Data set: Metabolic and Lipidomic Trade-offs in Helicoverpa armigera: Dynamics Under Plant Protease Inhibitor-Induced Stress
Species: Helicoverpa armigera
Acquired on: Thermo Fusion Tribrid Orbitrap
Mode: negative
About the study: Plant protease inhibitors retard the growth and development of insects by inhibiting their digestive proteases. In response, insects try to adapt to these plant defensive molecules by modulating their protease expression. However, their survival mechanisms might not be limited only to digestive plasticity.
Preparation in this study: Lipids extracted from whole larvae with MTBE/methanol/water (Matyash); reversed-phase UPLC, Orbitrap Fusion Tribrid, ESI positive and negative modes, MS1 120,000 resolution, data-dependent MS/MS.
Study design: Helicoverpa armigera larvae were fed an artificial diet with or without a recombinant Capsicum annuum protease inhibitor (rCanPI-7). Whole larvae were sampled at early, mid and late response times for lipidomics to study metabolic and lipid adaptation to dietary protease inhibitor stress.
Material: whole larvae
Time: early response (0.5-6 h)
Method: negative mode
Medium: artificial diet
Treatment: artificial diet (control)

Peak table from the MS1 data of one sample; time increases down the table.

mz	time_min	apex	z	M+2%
424.1558	2.90	3.1e4	-	-
540.3020	2.90	2.4e4	-	-
374.3273	2.90	1.7e4	-	-
578.3458	2.90	1.3e4	-	-
1039.5984	2.93	1.9e4	1	-
980.6149	2.93	9.2e3	-	-
480.3095	2.96	6.1e4	1	-
1035.6633	2.96	4.9e4	1	23
971.6110	2.96	3.3e4	1	-
1059.6630	2.96	2.8e4	1	19
692.2794	2.96	2.0e4	-	-
1171.6376	2.96	1.9e4	1	-
942.2384	2.96	1.7e4	1	-
760.2666	2.96	1.6e4	1	-
802.2520	2.96	1.5e4	-	-
660.2906	2.96	1.4e4	-	-
1107.5862	2.96	1.4e4	1	-
654.3104	2.96	1.4e4	1	-
1127.6499	2.96	1.3e4	1	-
476.2983	2.96	1.3e4	-	-
828.2542	2.96	1.2e4	-	-
485.3025	2.96	1.2e4	-	-
890.2235	2.96	1.0e4	-	-
1195.6378	2.96	8.9e3	1	-
640.3465	2.96	8.5e3	-	-
812.2806	2.99	6.4e4	1	13
530.3019	2.99	6.3e4	1	39
598.2893	2.99	4.3e4	1	29
738.2764	2.99	4.1e4	1	-
880.2680	2.99	4.0e4	1	14
670.2888	2.99	3.6e4	1	-
666.2771	2.99	3.5e4	1	26
806.2636	2.99	3.2e4	1	-
1103.6506	2.99	2.7e4	1	23
734.2644	2.99	2.3e4	1	36
948.2552	2.99	2.3e4	-	-
874.2510	2.99	2.2e4	1	-
624.2921	2.99	1.9e4	1	-
541.3082	2.99	1.3e4	-	-
592.3032	2.99	1.3e4	-	-
902.6240	2.99	1.1e4	1	-
754.2479	2.99	1.0e4	-	-
722.2978	2.99	9.5e3	-	-
728.2779	2.99	9.1e3	-	-
822.2359	2.99	9.1e3	-	-
1017.6158	2.99	9.0e3	-	-
896.2407	2.99	8.5e3	-	-
409.2358	3.02	2.6e4	1	-
870.2388	3.02	1.1e4	1	-
619.4214	3.08	2.5e4	-	-
306.9190	3.08	1.6e4	-	-
1016.2424	3.08	1.2e4	-	-
875.5487	3.08	1.2e4	-	-
326.9031	3.08	1.1e4	-	-
539.3601	3.08	9.6e3	-	-
507.3146	3.08	8.9e3	-	-
598.8541	3.08	8.7e3	-	-
545.2759	3.11	4.5e4	-	-
310.9308	3.11	3.7e4	-	-
514.8930	3.11	3.6e4	-	-
520.9099	3.11	3.6e4	-	-
503.2392	3.11	2.8e4	-	-
242.9434	3.11	2.4e4	-	-
299.0952	3.11	2.3e4	-	-
360.7145	3.11	2.1e4	-	-
878.6237	3.11	2.1e4	1	-
639.4482	3.11	1.9e4	1	-
328.0982	3.11	1.3e4	-	-
530.8662	3.11	1.2e4	-	-
425.2578	3.11	1.1e4	-	-
946.6111	3.11	1.1e4	1	-
383.3258	3.11	9.8e3	-	-
238.9315	3.11	8.9e3	-	-
384.9350	3.14	6.4e4	1	-
378.9183	3.14	5.9e4	1	-
248.9603	3.14	4.3e4	-	-
581.2366	3.14	2.4e4	-	-
513.2492	3.14	2.3e4	-	-
649.2244	3.14	2.2e4	-	-
509.2372	3.14	1.7e4	-	-
442.8939	3.14	1.7e4	-	-
362.9408	3.14	1.6e4	-	-
462.8787	3.14	1.5e4	-	-
383.3030	3.14	1.5e4	-	-
374.9063	3.14	1.4e4	-	-
859.2029	3.14	1.4e4	1	-
571.2264	3.14	1.4e4	-	-
785.1991	3.14	1.3e4	-	-
650.8680	3.14	1.3e4	-	-
270.7789	3.14	1.3e4	-	-
610.3359	3.14	1.3e4	-	-
440.8888	3.14	1.2e4	-	-
510.8813	3.14	1.1e4	-	-
603.2280	3.14	1.1e4	-	-
644.8510	3.14	9.8e3	-	-
322.9136	3.14	9.6e3	-	-
436.8769	3.14	9.2e3	-	-
519.2521	3.14	9.2e3	-	-
344.0930	3.14	9.2e3	-	-
304.9138	3.14	9.2e3	-	-
254.9263	3.14	8.9e3	-	-
300.1032	3.14	8.4e3	-	-
503.2501	3.14	8.4e3	-	-
536.8843	3.14	8.4e3	-	-
789.5725	3.14	8.4e3	-	-
316.9477	3.16	7.2e4	-	-
452.9226	3.16	6.1e4	-	-
655.2413	3.16	5.5e4	1	-
446.9057	3.16	4.6e4	-	-
723.2285	3.16	3.1e4	1	-
387.2303	3.16	3.0e4	-	-
394.8907	3.16	2.8e4	-	-
582.8805	3.16	2.8e4	-	-
588.8973	3.16	2.3e4	-	-
255.2329	3.16	2.2e4	-	-
441.2498	3.16	2.1e4	-	-
529.2809	3.16	1.9e4	1	-
874.5456	3.16	1.9e4	-	-
791.2160	3.16	1.9e4	-	-
337.1427	3.16	1.9e4	-	-
419.2682	3.16	1.6e4	-	-
260.8736	3.16	1.6e4	-	-
717.2116	3.16	1.5e4	1	-
577.2248	3.16	1.5e4	-	-
468.2685	3.16	1.5e4	-	-
767.5902	3.16	1.4e4	-	-
468.8964	3.16	1.4e4	-	-
645.2125	3.16	1.3e4	-	-
368.8894	3.16	1.3e4	-	-
576.8632	3.16	1.1e4	-	-
508.8763	3.16	1.1e4	-	-
528.2143	3.16	1.1e4	-	-
402.2681	3.16	1.1e4	-	-
656.8850	3.16	1.0e4	-	-
620.4248	3.16	1.0e4	-	-
572.8513	3.16	9.8e3	-	-
625.4691	3.16	9.7e3	-	-
400.9089	3.16	9.0e3	-	-
578.8686	3.16	8.8e3	-	-
323.2588	3.16	8.4e3	-	-
669.4008	3.16	8.4e3	-	-
444.3330	3.19	3.7e4	1	-
301.1659	3.19	1.3e4	-	-
389.2277	3.19	1.2e4	-	-
339.2541	3.19	8.6e3	-	-
619.3193	3.22	4.3e4	1	-
445.2595	3.22	2.5e4	1	-
397.2596	3.22	2.3e4	1	-
900.2670	3.22	2.2e4	-	-
974.2707	3.22	1.7e4	-	-
383.2759	3.22	1.5e4	-	-
968.2544	3.22	1.5e4	-	-
754.2939	3.22	1.2e4	-	-
1040.6155	3.22	1.2e4	-	-
446.0889	3.22	1.1e4	-	-
383.3272	3.22	9.3e3	-	-
624.3053	3.25	6.6e4	1	26
904.6402	3.25	6.0e4	1	12
764.2922	3.25	4.2e4	1	-
832.2802	3.25	3.6e4	-	-
692.2927	3.25	3.3e4	1	-
650.3082	3.25	2.9e4	1	-
718.2959	3.25	2.3e4	-	-
972.6273	3.25	2.1e4	-	-
449.2678	3.25	1.8e4	1	-
1129.6666	3.25	1.8e4	1	-
997.6270	3.25	1.6e4	1	-
786.2833	3.25	1.5e4	-	-
380.2808	3.25	1.5e4	-	-
748.3142	3.25	1.4e4	-	-
712.2773	3.25	1.3e4	1	57
772.3150	3.25	1.2e4	-	-
780.2644	3.25	9.5e3	-	-
1065.6154	3.25	9.4e3	-	-
618.3074	3.25	9.2e3	-	-
495.3188	3.25	8.8e3	-	-
760.2400	3.25	8.5e3	-	-
580.3258	3.25	8.4e3	-	-
890.5404	3.28	1.2e4	-	-
1061.6792	3.31	5.5e4	1	16
973.6277	3.31	5.0e4	1	20
567.3212	3.31	4.6e4	1	-
583.3368	3.31	2.2e4	1	-
618.3196	3.31	2.2e4	-	-
680.3259	3.31	1.8e4	1	-
1041.6158	3.31	1.5e4	1	-
863.5973	3.31	1.4e4	-	-
686.3064	3.31	1.0e4	-	-
567.3057	3.31	1.0e4	-	-
1077.6670	3.31	1.0e4	1	-
1145.6539	3.31	9.8e3	-	-
478.2574	3.31	9.8e3	-	-
696.3049	3.33	6.8e4	1	-
478.2701	3.33	4.8e4	-	-
454.2845	3.33	2.1e4	-	-
401.2543	3.33	1.4e4	-	-
578.2182	3.33	1.1e4	-	-
624.2235	3.33	9.4e3	-	-
1135.6175	3.36	7.1e4	1	23
636.3404	3.36	5.2e4	1	-
